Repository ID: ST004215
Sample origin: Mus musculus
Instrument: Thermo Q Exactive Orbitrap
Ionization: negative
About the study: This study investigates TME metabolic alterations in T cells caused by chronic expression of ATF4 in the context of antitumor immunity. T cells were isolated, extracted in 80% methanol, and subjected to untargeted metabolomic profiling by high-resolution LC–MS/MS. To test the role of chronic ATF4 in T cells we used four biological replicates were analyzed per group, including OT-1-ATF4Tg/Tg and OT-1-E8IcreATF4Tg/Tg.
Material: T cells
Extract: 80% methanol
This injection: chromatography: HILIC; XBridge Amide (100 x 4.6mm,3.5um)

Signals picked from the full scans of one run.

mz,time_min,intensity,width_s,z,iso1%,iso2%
121.0366,4.38,2.5e5,49,-,-,-
130.0956,4.38,1.0e5,148,-,-,-
162.8390,4.38,7.3e4,7,-,-,-
119.9470,4.38,6.4e4,35,-,-,-
145.0406,4.38,4.3e4,19,-,-,-
120.0215,4.38,4.3e4,19,-,-,-
112.0152,4.38,3.5e4,12,-,-,-
173.0454,4.38,3.1e4,8,-,-,-
77.0156,4.38,2.5e4,14,-,-,-
193.0981,4.40,6.3e4,37,-,-,-
217.1080,4.40,5.5e4,87,-,-,-
179.0826,4.40,4.2e4,58,-,-,-
190.1084,4.40,4.0e4,121,-,-,-
282.2518,4.40,3.3e4,97,-,-,-
121.0579,4.40,3.2e4,17,-,-,-
131.0313,4.40,3.2e4,58,-,-,-
121.0455,4.43,1.8e5,7,-,-,-
121.0400,4.43,1.2e5,12,-,-,-
89.0150,4.43,6.5e4,14,-,-,-
187.0513,4.43,3.4e4,24,-,-,-
168.0301,4.43,3.3e4,17,-,-,-
169.0506,4.43,3.0e4,24,-,-,-
143.0211,4.43,3.0e4,27,-,-,-
229.0979,4.46,4.1e4,34,-,-,-
120.9577,4.46,2.8e4,17,-,-,-
121.1706,4.49,4.3e5,12,-,-,-
129.9312,4.49,2.3e5,10,-,-,-
275.0896,4.49,7.8e4,27,-,-,-
175.0612,4.49,5.1e4,31,-,-,-
233.1544,4.49,4.5e4,24,-,-,-
152.0644,4.49,3.1e4,36,-,-,-
316.9836,4.49,2.7e4,9,-,-,-
116.0760,4.52,8.1e4,29,-,-,-
117.0687,4.52,5.8e4,61,-,-,-
729.5665,4.52,3.5e4,44,-,-,-
144.0301,4.52,3.2e4,43,-,-,-
135.0197,4.52,3.0e4,19,-,-,-
131.0545,4.52,2.9e4,14,-,-,-
265.0479,4.55,4.3e5,42,1,18,-
281.0220,4.55,3.5e5,48,1,16,-
496.2815,4.55,1.5e5,12,-,-,-
130.0972,4.55,6.9e4,19,-,-,-
257.1757,4.55,6.2e4,32,-,-,-
233.0429,4.55,6.0e4,21,-,-,-
128.0177,4.55,4.0e4,65,-,-,-
239.2014,4.55,3.1e4,19,-,-,-
301.0097,4.55,3.1e4,10,-,-,-
121.1014,4.55,2.4e4,22,-,-,-
121.0642,4.58,2.4e5,5,-,-,-
194.9619,4.58,1.6e5,54,-,-,-
178.9881,4.58,1.2e5,53,-,-,-
140.9193,4.58,7.8e4,41,-,-,-
196.9592,4.58,7.6e4,34,-,-,-
141.0305,4.58,7.3e4,59,-,-,-
259.0642,4.58,6.3e4,26,-,-,-
131.0765,4.58,5.4e4,9,-,-,-
291.0637,4.58,4.7e4,15,-,-,-
209.0454,4.58,4.5e4,78,-,-,-
88.0122,4.58,4.0e4,19,-,-,-
78.0350,4.58,3.7e4,12,-,-,-
249.0168,4.58,3.6e4,24,-,-,-
155.1078,4.58,3.1e4,21,-,-,-
135.0505,4.58,3.1e4,12,-,-,-
229.1081,4.58,2.7e4,12,-,-,-
119.0001,4.58,2.5e4,26,-,-,-
130.0832,4.60,3.9e5,44,-,-,-
120.0383,4.60,2.8e5,24,-,-,-
157.0505,4.60,2.0e5,58,-,-,-
116.0684,4.60,1.1e5,9,-,-,-
217.0172,4.60,8.3e4,71,-,-,-
187.0014,4.60,7.6e4,123,-,-,-
108.0454,4.60,3.9e4,43,-,-,-
118.0757,4.60,3.3e4,14,-,-,-
145.0407,4.60,3.1e4,10,-,-,-
125.0436,4.60,3.1e4,87,-,-,-
179.0346,4.60,2.3e4,20,-,-,-
89.0473,4.63,1.1e5,36,-,-,-
60.0193,4.63,2.5e4,19,-,-,-
121.0656,4.66,3.1e5,36,-,-,-
130.1271,4.66,1.2e5,27,-,-,-
100.0403,4.66,4.6e4,31,-,-,-
145.0618,4.66,3.3e4,14,-,-,-
121.0150,4.69,1.7e5,10,-,-,-
121.0463,4.69,1.1e5,8,-,-,-
189.0668,4.69,4.9e4,27,-,-,-
180.9852,4.69,4.4e4,24,-,-,-
154.0622,4.69,4.2e4,140,-,-,-
115.9413,4.69,4.1e4,20,-,-,-
295.1399,4.69,4.0e4,19,-,-,-
88.9361,4.72,1.2e5,36,-,-,-
89.0022,4.72,1.2e5,66,-,-,-
160.9114,4.72,3.9e4,107,-,-,-
227.0925,4.72,3.3e4,27,-,-,-
192.0876,4.72,2.3e4,17,-,-,-
193.0710,4.75,6.1e4,27,-,-,-
156.9975,4.75,5.3e4,72,-,-,-
745.5610,4.75,4.2e4,20,-,-,-
228.0641,4.75,3.9e4,10,-,-,-
123.0085,4.75,2.7e4,26,-,-,-
121.3087,4.75,2.5e4,8,-,-,-
143.0825,4.75,2.5e4,12,-,-,-
130.0510,4.78,3.2e5,19,-,-,-
142.9172,4.78,7.5e4,37,-,-,-
146.0540,4.78,4.6e4,43,-,-,-
182.0572,4.78,3.6e4,43,-,-,-
227.0824,4.78,3.6e4,41,-,-,-
152.0465,4.78,3.1e4,29,-,-,-
94.0298,4.78,3.1e4,17,-,-,-
83.0505,4.78,2.5e4,19,-,-,-
104.0433,4.78,2.1e4,14,-,-,-
78.9190,4.80,3.4e5,39,-,-,-
130.0824,4.80,2.9e5,75,-,-,-
116.0675,4.80,8.8e4,41,-,-,-
332.0590,4.80,3.8e4,97,-,-,-
135.0505,4.80,3.4e4,61,-,-,-
138.0308,4.80,2.4e4,19,-,-,-
124.0403,4.83,2.8e5,102,-,-,-
73.0296,4.83,2.7e5,156,-,-,-
260.1119,4.83,6.0e4,63,-,-,-
120.7510,4.83,4.7e4,34,-,-,-
122.1742,4.83,3.3e4,15,-,-,-
819.5996,4.83,2.4e4,12,-,-,-
130.9133,4.83,2.4e4,31,-,-,-
80.9170,4.86,3.5e5,39,-,-,-
217.0828,4.86,1.1e5,20,-,-,-
234.1075,4.86,3.6e4,87,-,-,-
119.0392,4.86,3.3e4,8,-,-,-
267.0905,4.86,3.1e4,12,-,-,-
126.0388,4.86,3.0e4,31,-,-,-
124.0501,4.86,2.7e4,41,-,-,-
127.0401,4.89,2.2e5,41,-,-,-
131.0927,4.89,6.9e4,15,-,-,-
131.2288,4.89,3.4e4,12,-,-,-
121.3100,4.89,2.8e4,14,-,-,-
130.2431,4.92,1.9e5,15,-,-,-
129.9331,4.92,8.3e4,17,-,-,-
187.0611,4.92,6.1e4,41,-,-,-
112.0515,4.92,3.2e4,63,-,-,-
140.0717,4.92,2.7e4,73,-,-,-
257.1141,4.94,7.3e4,53,-,-,-
131.0761,4.94,4.3e4,8,-,-,-
207.0509,4.94,2.5e4,39,-,-,-
169.9917,4.94,2.4e4,22,-,-,-
259.1176,4.94,2.2e4,22,-,-,-
243.0807,4.97,3.4e4,80,-,-,-
138.0560,4.97,2.9e4,12,-,-,-
198.1136,4.97,2.9e4,32,-,-,-
121.1707,5.00,1.1e5,7,-,-,-
130.1282,5.00,1.0e5,22,-,-,-
130.1038,5.00,6.9e4,24,-,-,-
122.0365,5.00,4.8e4,7,-,-,-
61.0204,5.00,3.6e4,15,-,-,-
213.0764,5.00,2.3e4,15,-,-,-
180.0878,5.03,2.0e5,217,-,-,-
130.0717,5.03,6.2e4,37,-,-,-
319.1299,5.03,4.8e4,60,-,-,-
175.0613,5.03,4.2e4,66,-,-,-
94.9251,5.03,4.1e4,31,-,-,-
84.0094,5.03,4.0e4,49,-,-,-
179.0927,5.03,3.5e4,37,-,-,-
293.1253,5.03,3.5e4,36,-,-,-
215.1287,5.03,3.3e4,53,-,-,-
142.0412,5.03,2.8e4,17,-,-,-
116.0858,5.03,2.7e4,46,-,-,-
227.1286,5.03,2.6e4,10,-,-,-
170.0457,5.03,2.2e4,19,-,-,-
116.0682,5.06,7.4e4,14,-,-,-
157.0982,5.06,3.7e4,32,-,-,-
121.0138,5.09,9.3e4,27,-,-,-
89.9959,5.09,7.8e4,22,-,-,-
143.0461,5.09,4.3e4,77,-,-,-
139.9756,5.09,2.9e4,51,-,-,-
271.2277,5.09,2.4e4,19,-,-,-
121.1692,5.11,3.7e5,7,-,-,-
130.0510,5.11,3.3e5,14,-,-,-
130.2429,5.11,2.2e5,10,-,-,-
120.8890,5.11,2.2e5,7,-,-,-
120.8911,5.11,1.4e5,10,-,-,-
144.0415,5.11,8.7e4,73,-,-,-
129.9332,5.11,7.8e4,20,-,-,-
111.0088,5.11,4.1e4,123,-,-,-
93.0094,5.11,4.0e4,83,-,-,-
158.0901,5.11,3.1e4,20,-,-,-
139.0877,5.11,2.4e4,7,-,-,-
434.2661,5.14,2.5e5,17,-,-,-
374.2451,5.14,8.3e4,26,-,-,-
497.2846,5.14,3.3e4,12,-,-,-
188.1008,5.14,3.0e4,20,-,-,-
293.1756,5.17,7.3e4,49,-,-,-
410.2217,5.17,5.8e4,15,-,-,-
295.1397,5.17,4.8e4,46,-,-,-
191.1077,5.17,4.2e4,51,-,-,-
179.0713,5.17,3.4e4,36,-,-,-
126.9359,5.17,3.4e4,61,-,-,-
249.1353,5.17,3.0e4,17,-,-,-
195.0774,5.17,2.8e4,12,-,-,-
837.5514,5.17,2.8e4,14,-,-,-
178.0621,5.17,2.7e4,10,-,-,-
229.1443,5.17,2.7e4,12,-,-,-
192.0666,5.20,2.9e5,90,-,-,-
416.0221,5.20,1.2e5,104,-,-,-
142.0872,5.20,6.6e4,56,-,-,-
838.5665,5.20,4.9e4,37,1,70,-
190.0509,5.20,4.6e4,56,-,-,-
119.0390,5.20,4.6e4,80,-,-,-
66.0178,5.20,4.2e4,85,-,-,-
241.1810,5.20,4.0e4,12,-,-,-
810.5321,5.20,3.8e4,19,-,-,-
228.0432,5.20,3.4e4,44,-,-,-
812.5485,5.20,3.2e4,15,-,-,-
245.1391,5.20,3.0e4,15,-,-,-
127.9964,5.20,2.6e4,19,-,-,-
163.0806,5.20,2.1e4,8,-,-,-
121.0663,5.23,1.3e5,15,-,-,-
165.0669,5.23,6.2e4,63,-,-,-
328.1767,5.23,5.1e4,24,-,-,-
887.5689,5.23,4.9e4,12,-,-,-
233.1544,5.23,3.2e4,51,-,-,-
163.0149,5.23,2.9e4,10,-,-,-
157.0699,5.23,2.9e4,99,-,-,-
94.9719,5.23,2.8e4,17,-,-,-
227.1285,5.23,2.7e4,19,-,-,-
112.0152,5.23,2.6e4,19,-,-,-
152.0646,5.23,2.5e4,26,-,-,-
760.5191,5.26,1.1e5,17,1,40,-
885.5556,5.26,9.9e4,29,1,51,-
124.0015,5.26,6.1e4,87,-,-,-
786.5340,5.26,5.7e4,22,-,-,-
165.0781,5.26,5.3e4,54,-,-,-
211.0916,5.26,3.5e4,37,-,-,-
203.0924,5.28,4.2e5,63,1,10,-
788.5498,5.28,4.2e5,17,1,40,18
861.5562,5.28,1.8e5,24,1,52,-
863.5715,5.28,1.6e5,20,1,50,-
835.5373,5.28,6.1e4,20,1,76,-
329.1526,5.28,4.8e4,22,-,-,-
156.9839,5.28,3.4e4,9,-,-,-
123.9019,5.28,3.0e4,42,-,-,-
130.2428,5.31,1.8e5,12,-,-,-
89.1127,5.31,1.4e5,12,-,-,-
196.0727,5.31,4.8e4,120,-,-,-
175.0974,5.31,3.0e4,63,-,-,-
169.9917,5.31,3.0e4,34,-,-,-
162.8391,5.31,2.6e4,7,-,-,-
169.0507,5.34,3.7e4,72,-,-,-
315.2541,5.34,3.4e4,68,-,-,-
165.0193,5.34,2.5e4,37,-,-,-
119.0698,5.34,2.4e4,65,-,-,-
166.0509,5.37,7.5e4,32,-,-,-
265.0746,5.40,5.6e4,37,-,-,-
254.9675,5.40,5.4e4,118,-,-,-
208.0727,5.40,5.3e4,48,-,-,-
271.1913,5.40,2.9e4,15,-,-,-
97.0658,5.40,2.5e4,34,-,-,-
116.0574,5.40,2.2e4,12,-,-,-
85.0298,5.43,3.3e5,53,-,-,-
187.0975,5.43,2.4e5,132,-,-,-
116.9284,5.43,7.8e4,80,-,-,-
119.0304,5.43,4.7e4,49,-,-,-
89.0152,5.43,4.0e4,9,-,-,-
173.0455,5.43,3.3e4,17,-,-,-
181.0870,5.43,3.3e4,55,-,-,-
219.0875,5.43,2.6e4,14,-,-,-
244.1133,5.43,2.5e4,31,-,-,-
204.0431,5.43,2.1e4,12,-,-,-
159.0662,5.45,2.2e5,66,-,-,-
285.1260,5.45,1.9e5,19,1,19,-
184.9857,5.45,5.8e4,32,-,-,-
169.0118,5.45,5.7e4,43,-,-,-
116.0435,5.45,3.7e4,83,-,-,-
816.5789,5.45,3.5e4,17,-,-,-
151.0235,5.45,2.9e4,42,-,-,-
138.0560,5.45,2.6e4,7,-,-,-
61.0199,5.45,2.6e4,27,-,-,-
164.0646,5.45,2.4e4,15,-,-,-
137.0436,5.45,2.2e4,14,-,-,-
239.2015,5.45,2.1e4,22,-,-,-
121.0258,5.48,1.9e5,10,-,-,-
116.0676,5.48,8.0e4,32,-,-,-
158.9390,5.48,5.9e4,60,-,-,-
129.0505,5.48,3.9e4,65,-,-,-
122.9757,5.48,3.3e4,19,-,-,-
205.0871,5.48,2.9e4,46,-,-,-
225.1860,5.48,2.4e4,24,-,-,-
87.0453,5.51,2.1e5,48,-,-,-
168.0666,5.51,1.0e5,36,-,-,-
125.0243,5.51,4.6e4,123,-,-,-
110.0360,5.51,4.2e4,143,-,-,-
82.0300,5.51,2.6e4,55,-,-,-
181.0982,5.51,2.3e4,32,-,-,-
130.2439,5.54,1.5e5,9,-,-,-
121.1700,5.54,1.0e5,9,-,-,-
242.1163,5.54,8.0e4,36,-,-,-
144.0303,5.57,2.9e4,53,-,-,-
227.0826,5.57,2.8e4,34,-,-,-
157.0141,5.57,2.2e4,31,-,-,-
554.3473,5.60,3.4e4,7,-,-,-
189.1132,5.60,3.3e4,43,-,-,-
94.9807,5.60,3.1e4,46,-,-,-
187.0513,5.60,2.4e4,22,-,-,-
139.0400,5.60,2.3e4,14,-,-,-
119.0000,5.60,2.3e4,85,-,-,-
270.2519,5.60,2.3e4,14,-,-,-
120.0383,5.62,2.8e5,46,-,-,-
197.8078,5.62,1.5e5,19,-,-,-
266.1606,5.62,1.2e5,38,-,-,-
146.0822,5.62,3.0e4,91,-,-,-
118.0226,5.62,3.0e4,15,-,-,-
198.0537,5.62,2.9e4,17,-,-,-
164.0785,5.62,2.5e4,10,-,-,-
195.8108,5.65,8.0e4,24,-,-,-
130.1053,5.65,5.3e4,26,-,-,-
60.0199,5.65,3.5e4,61,-,-,-
144.9674,5.65,2.9e4,29,-,-,-
156.1030,5.65,2.3e4,10,-,-,-
119.1713,5.68,3.8e4,14,-,-,-
130.2429,5.71,2.2e5,15,-,-,-
129.9309,5.71,2.2e5,29,-,-,-
89.1127,5.71,1.8e5,15,-,-,-
88.9361,5.71,1.7e5,29,-,-,-
121.1691,5.71,1.0e5,15,-,-,-
116.2028,5.71,7.2e4,15,-,-,-
115.9400,5.71,7.0e4,19,-,-,-
123.0087,5.71,3.9e4,90,-,-,-
128.9017,5.71,3.5e4,22,-,-,-
152.0465,5.71,3.4e4,48,-,-,-
118.8984,5.71,3.4e4,60,-,-,-
212.0908,5.71,2.7e4,17,-,-,-
192.0877,5.71,2.3e4,22,-,-,-
149.0648,5.74,7.2e4,106,-,-,-
161.0819,5.74,5.5e4,60,-,-,-
158.9117,5.74,4.5e4,89,-,-,-
228.0642,5.74,3.6e4,73,-,-,-
163.0149,5.74,2.7e4,46,-,-,-
130.0825,5.77,2.8e5,34,-,-,-
190.0544,5.77,2.7e5,32,-,-,-
130.1281,5.77,1.1e5,27,-,-,-
89.0477,5.77,9.6e4,38,-,-,-
243.1600,5.77,8.0e4,65,-,-,-
127.0012,5.77,6.5e4,80,-,-,-
121.0661,5.77,5.0e4,27,-,-,-
156.9842,5.77,3.7e4,44,-,-,-
191.1077,5.77,3.1e4,26,-,-,-
135.0199,5.77,3.1e4,73,-,-,-
198.1136,5.77,2.7e4,7,-,-,-
241.1806,5.77,2.7e4,48,-,-,-
157.9941,5.80,2.4e5,146,-,-,-
89.0025,5.80,9.4e4,36,-,-,-
238.9937,5.80,8.0e4,73,-,-,-
129.0508,5.80,5.8e4,51,-,-,-
111.0451,5.80,4.5e4,41,-,-,-
92.0116,5.80,4.1e4,109,-,-,-
227.0326,5.80,3.5e4,34,-,-,-
160.9413,5.80,2.6e4,29,-,-,-
151.0234,5.80,2.4e4,29,-,-,-
85.0662,5.80,2.4e4,31,-,-,-
125.0608,5.80,2.3e4,9,-,-,-
120.0383,5.82,2.8e5,51,-,-,-
208.0826,5.82,1.2e5,256,-,-,-
157.0981,5.82,3.9e4,34,-,-,-
108.0455,5.82,3.7e4,48,-,-,-
119.0314,5.82,3.1e4,9,-,-,-
164.0646,5.82,2.4e4,7,-,-,-
130.0705,5.85,8.0e4,38,-,-,-
116.0683,5.85,6.7e4,21,-,-,-
60.0199,5.85,2.9e4,46,-,-,-
116.0576,5.85,2.7e4,29,-,-,-
137.0436,5.85,2.2e4,26,-,-,-
129.9326,5.88,1.5e5,7,-,-,-
120.8898,5.88,5.4e4,46,-,-,-
129.2097,5.88,4.3e4,44,-,-,-
94.9719,5.88,4.1e4,60,-,-,-
119.1712,5.88,3.7e4,39,-,-,-
118.0759,5.88,3.5e4,79,-,-,-
142.0411,5.88,2.9e4,60,-,-,-
136.0073,5.88,2.9e4,55,-,-,-
233.1544,5.88,2.7e4,34,-,-,-
112.0516,5.88,2.4e4,24,-,-,-
163.0804,5.88,2.1e4,50,-,-,-
99.0086,5.91,1.0e5,24,-,-,-
116.0760,5.91,9.7e4,72,-,-,-
129.0607,5.91,6.8e4,99,-,-,-
156.0013,5.91,3.7e4,92,-,-,-
138.0277,5.91,3.5e4,44,-,-,-
211.0588,5.91,3.5e4,34,-,-,-
176.0387,5.94,9.3e4,29,-,-,-
199.0586,5.94,2.9e4,14,-,-,-
202.0261,5.94,2.8e4,29,-,-,-
187.0513,5.94,2.5e4,31,-,-,-
119.0406,5.94,2.5e4,32,-,-,-
161.0356,5.94,2.2e4,14,-,-,-
116.0676,5.97,8.0e4,50,-,-,-
223.0198,5.97,6.9e4,67,-,-,-
141.0224,5.97,3.8e4,9,-,-,-
172.9578,5.97,3.6e4,10,-,-,-
217.1191,5.97,2.4e4,29,-,-,-
130.1268,6.00,1.3e5,63,-,-,-
116.1052,6.00,4.3e4,106,-,-,-
116.0753,6.02,8.2e4,77,-,-,-
119.0394,6.02,5.5e4,67,-,-,-
